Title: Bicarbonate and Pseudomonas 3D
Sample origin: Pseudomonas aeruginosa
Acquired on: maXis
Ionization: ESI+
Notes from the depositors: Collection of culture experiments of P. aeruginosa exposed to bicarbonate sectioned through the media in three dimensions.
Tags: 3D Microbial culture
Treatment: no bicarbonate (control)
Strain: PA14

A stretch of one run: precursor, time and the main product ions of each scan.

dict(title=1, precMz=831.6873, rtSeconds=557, mz=[133.0812,136.9315,184.0705,185.0723,225.2677,265.0456,335.2729,337.2631,361.1935,403.3197,405.2884,419.2567,431.3083,449.3687,461.3130,475.3883,487.3860,557.2772,586.2979,589.4113,687.6226,829.4342], I=[9,7,100,9,8,6,7,7,7,8,6,6,7,6,9,7,7,8,7,7,23,7])

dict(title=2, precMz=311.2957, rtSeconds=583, mz=[107.0853,121.0956,128.0617,146.0547,146.0770,147.0672,163.1021,170.0830,173.0746,174.0536,174.0883,175.0623,186.0528,187.8904,188.0699,192.0989,200.0633,202.0888,215.0926,243.1154,243.3014,282.1614], I=[14,13,12,16,13,38,13,14,13,24,14,52,100,13,50,15,21,21,26,13,13,15])

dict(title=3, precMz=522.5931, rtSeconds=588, mz=[88.0727,109.0637,150.0581,151.1144,172.0821,182.1955,183.0013,200.0928,220.1830,233.1887,260.1751,265.1816,283.1168,287.3097,326.3466,333.0854,363.2631,436.3014,467.1335,487.1711,519.3835,522.5884], I=[6,5,5,5,5,5,5,5,6,5,7,6,5,5,5,5,5,5,5,5,5,100])

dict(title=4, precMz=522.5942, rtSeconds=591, mz=[102.0855,105.0695,123.1230,128.0775,135.0771,148.0295,161.1027,194.1292,201.0418,225.1666,228.1113,246.9332,256.2594,258.1563,260.1645,345.3095,349.3661,357.1557,475.3670,477.3936,520.5728,522.5879], I=[13,14,14,14,13,13,13,14,13,13,13,13,14,14,20,14,14,18,15,16,14,100])

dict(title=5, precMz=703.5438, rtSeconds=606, mz=[133.0788,165.1107,184.0701,185.0721,205.1132,238.1225,269.1450,286.1883,288.1926,302.1528,307.2151,323.2866,331.2336,333.2780,338.3367,339.2258,340.3067,353.2920,404.2039,421.1263,433.3726,703.5388], I=[14,15,100,16,16,15,17,17,17,16,15,16,15,17,29,14,14,14,16,15,16,72])

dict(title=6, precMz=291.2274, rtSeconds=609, mz=[83.0568,84.0362,100.8957,110.0269,125.0803,134.0414,146.0605,147.0652,148.0671,159.0626,161.1351,174.0590,175.0615,176.0637,177.0696,188.0672,189.0743,190.0731,202.0996,260.2102,288.1932,289.1987], I=[10,9,9,11,9,9,21,35,10,18,11,12,49,58,12,26,24,10,9,10,16,100])

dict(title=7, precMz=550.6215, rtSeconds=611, mz=[109.0636,111.1117,124.0805,125.0736,168.0123,179.1101,191.1435,199.0255,206.2008,217.1522,225.0974,261.1762,264.2747,296.3315,381.2214,460.4336,471.4262,493.5708,510.5521,547.4706,548.3980,550.6268], I=[16,42,18,17,18,20,18,19,18,17,17,19,21,19,16,18,19,17,18,19,33,100])

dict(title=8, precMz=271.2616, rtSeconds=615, mz=[93.0570,95.0795,104.0518,134.8481,145.9252,146.0562,147.0694,148.0804,148.1104,159.0638,172.0739,174.0511,175.0614,176.0657,184.0744,185.0784,186.0531,188.0687,200.0611,229.0723,229.1205,230.1475], I=[15,14,13,15,14,28,23,33,14,28,16,23,100,14,30,33,59,19,14,14,22,37])

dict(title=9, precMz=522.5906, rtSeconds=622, mz=[95.0827,101.0670,121.1040,152.1791,169.1609,179.1414,199.0536,200.1854,254.2897,269.1649,270.2828,270.3144,271.0891,282.2710,287.1749,355.0580,373.3182,402.2006,477.4229,480.5128,481.5276,522.5901], I=[17,9,8,10,9,14,9,9,9,12,9,10,9,9,9,11,9,9,9,21,13,100])

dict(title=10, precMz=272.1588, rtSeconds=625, mz=[79.0518,81.0671,104.0591,110.1001,124.0854,128.0571,147.0601,159.0747,173.0754,175.0610,176.0628,184.0755,186.0517,188.0684,189.0757,192.0739,200.0707,201.1270,215.0836,230.1357,231.1452,272.1628], I=[15,15,16,14,21,28,17,26,19,100,37,35,86,43,22,15,25,15,16,43,15,20])

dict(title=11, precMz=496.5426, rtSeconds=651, mz=[101.0675,109.1031,124.1062,165.0853,165.1670,239.0868,240.0683,240.2208,242.2461,242.2842,244.0734,254.3055,256.2652,263.7525,270.2739,340.3620,407.0947,441.8073,478.5385,493.4163,494.5547,496.5463], I=[5,4,5,5,5,6,4,5,11,5,7,5,6,5,14,5,5,5,7,5,100,25])

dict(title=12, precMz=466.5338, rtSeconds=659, mz=[95.0809,97.1098,101.0732,109.0945,128.1039,137.1312,143.0815,155.0713,179.1091,197.1115,197.8518,201.1593,212.0935,252.1698,282.1067,298.3326,329.1743,345.2857,347.2758,419.2677,464.3550,466.5281], I=[12,11,11,12,10,10,13,11,12,11,15,10,10,12,11,11,11,10,12,11,14,100])

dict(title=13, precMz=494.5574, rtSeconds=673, mz=[101.0653,102.0871,109.0977,111.0739,124.9334,141.1620,167.1063,212.0560,215.1792,242.0802,242.2487,254.2536,256.2616,256.2959,257.2776,270.2758,271.2679,271.3080,326.3328,416.1073,469.3001,494.5534], I=[3,3,3,3,3,3,3,3,3,4,3,3,5,3,3,4,3,3,4,3,3,100])

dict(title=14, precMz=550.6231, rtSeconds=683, mz=[81.0622,101.0691,111.1176,112.0836,116.0451,137.1333,159.0193,177.1254,197.8683,249.2580,259.0945,268.1662,273.0783,282.3098,286.1773,298.3699,307.1445,346.3054,497.4141,517.4694,534.4406,550.6296], I=[12,13,27,13,13,22,13,14,13,12,12,15,15,26,12,15,13,13,13,12,15,100])

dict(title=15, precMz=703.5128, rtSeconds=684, mz=[111.1135,121.0992,126.0533,184.0684,211.0869,231.1401,233.0935,239.2273,264.2780,265.2516,285.9353,286.1740,383.3499,421.2271,425.1472,432.4030,504.3809,514.7821,564.5000,564.5171,591.3736,703.5105], I=[15,11,13,28,13,12,12,11,11,11,14,15,11,11,12,12,13,14,15,12,14,100])

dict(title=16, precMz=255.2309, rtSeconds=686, mz=[103.8723,107.0795,110.0705,115.9618,116.0603,120.0843,131.0546,140.1011,146.0581,147.0775,166.9778,167.1422,175.0563,175.0856,179.0772,186.0531,186.0792,188.0761,197.1060,200.0712,202.0817,213.1167], I=[10,9,13,11,10,13,11,10,19,9,9,9,20,9,11,100,11,11,10,21,10,10])

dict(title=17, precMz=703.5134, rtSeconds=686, mz=[107.9682,147.0731,167.1787,173.0875,180.0926,184.0761,228.1529,253.0551,274.1877,282.8926,315.1931,318.2956,359.0811,372.9958,449.3645,518.2901,563.4973,591.3761,592.3949,605.5226,607.4072,703.5083], I=[17,16,15,14,14,19,14,16,14,14,16,20,14,16,15,14,26,23,21,15,14,100])

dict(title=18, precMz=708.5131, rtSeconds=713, mz=[260.1561,267.1993,439.2034,483.7689,487.3255,495.2675,496.2690,498.8147,551.3283,552.3312,553.3392,607.3953,607.4551,608.3882,609.3956,647.0862,663.4547,663.5504,664.4609,665.3817,665.4751,708.5111], I=[6,6,6,5,5,61,20,6,80,38,10,100,17,27,13,6,68,6,34,6,9,8])

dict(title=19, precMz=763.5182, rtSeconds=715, mz=[101.0678,102.0711,119.9347,130.1602,184.0732,185.0753,210.0730,232.1310,305.2509,359.2138,427.3882,470.2028,497.4308,505.1078,565.4119,591.5332,595.3005,663.5272,707.3672,719.4351,760.5990,761.5842], I=[100,18,14,15,89,33,12,12,11,12,14,13,11,15,12,12,11,11,15,12,13,21])

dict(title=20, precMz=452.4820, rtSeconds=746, mz=[82.9376,109.0598,123.1165,139.1107,151.1465,171.0801,171.1269,203.0792,228.2299,237.1306,240.9539,253.0684,254.2812,256.2712,270.3104,285.2956,315.1956,323.3487,333.2458,341.3062,411.4311,452.4863], I=[14,12,20,11,11,10,11,11,26,11,11,12,12,20,10,19,19,12,11,12,11,100])

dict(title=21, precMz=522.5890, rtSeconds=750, mz=[111.0805,113.0713,156.1356,158.1565,174.1301,184.8887,193.0117,196.0921,207.1185,225.1843,264.2754,266.2932,270.3235,279.0677,284.2901,301.1414,301.2386,314.2095,477.3150,498.6899,520.5844,522.5944], I=[7,9,7,8,7,8,8,8,8,9,9,7,13,7,12,8,7,7,7,7,8,100])

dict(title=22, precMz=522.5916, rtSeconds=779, mz=[82.0724,88.0689,95.0776,102.1214,109.1011,110.0770,111.1139,189.0142,225.2287,231.0806,254.2854,255.2701,270.2768,272.3375,284.2971,381.3266,382.3323,435.2926,447.4406,507.5216,520.5707,522.5943], I=[8,8,7,7,7,7,10,7,7,7,10,7,8,7,10,6,7,7,7,7,14,100])

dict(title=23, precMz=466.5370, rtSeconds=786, mz=[95.0859,125.0300,145.0079,151.1445,158.1073,167.0974,174.1702,184.8895,203.0628,215.0030,242.2762,245.1133,254.2501,261.7628,269.1436,296.1623,300.0474,329.1698,371.2570,461.6743,464.4975,466.5403], I=[6,5,5,5,6,6,5,5,6,5,6,5,6,5,6,7,6,5,6,5,6,100])

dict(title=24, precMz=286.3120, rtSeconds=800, mz=[83.0545,95.0586,124.0852,130.0265,133.0587,146.0587,148.0821,149.0934,152.0644,162.0555,165.1094,166.0827,175.0609,176.9273,186.0541,187.0876,187.1175,188.0660,189.0746,189.1113,230.1366,240.2278], I=[26,15,65,14,13,31,38,27,16,14,39,14,100,14,45,14,15,43,23,21,14,21])

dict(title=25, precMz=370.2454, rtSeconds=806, mz=[45.9450,124.0835,125.0845,137.0940,156.8861,161.1297,186.8800,212.8759,230.1383,231.1406,241.9194,246.1269,268.2609,281.1461,283.8724,284.2208,287.3560,295.0287,309.2773,339.1779,348.2768,350.7592], I=[15,100,13,14,11,10,11,13,14,9,11,13,10,11,10,9,10,11,9,13,9,9])

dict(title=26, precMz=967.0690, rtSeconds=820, mz=[149.9317,254.8579,266.9133,277.9002,289.9340,342.0591,342.7874,400.0515,703.6811,772.9154,776.2402,794.5846,802.5217,826.1754,833.5738,850.7813,859.5530,866.8298,879.5289,882.6915,922.0034,922.9788], I=[15,14,17,13,15,12,20,14,14,12,15,14,13,13,17,19,14,16,17,14,100,14])
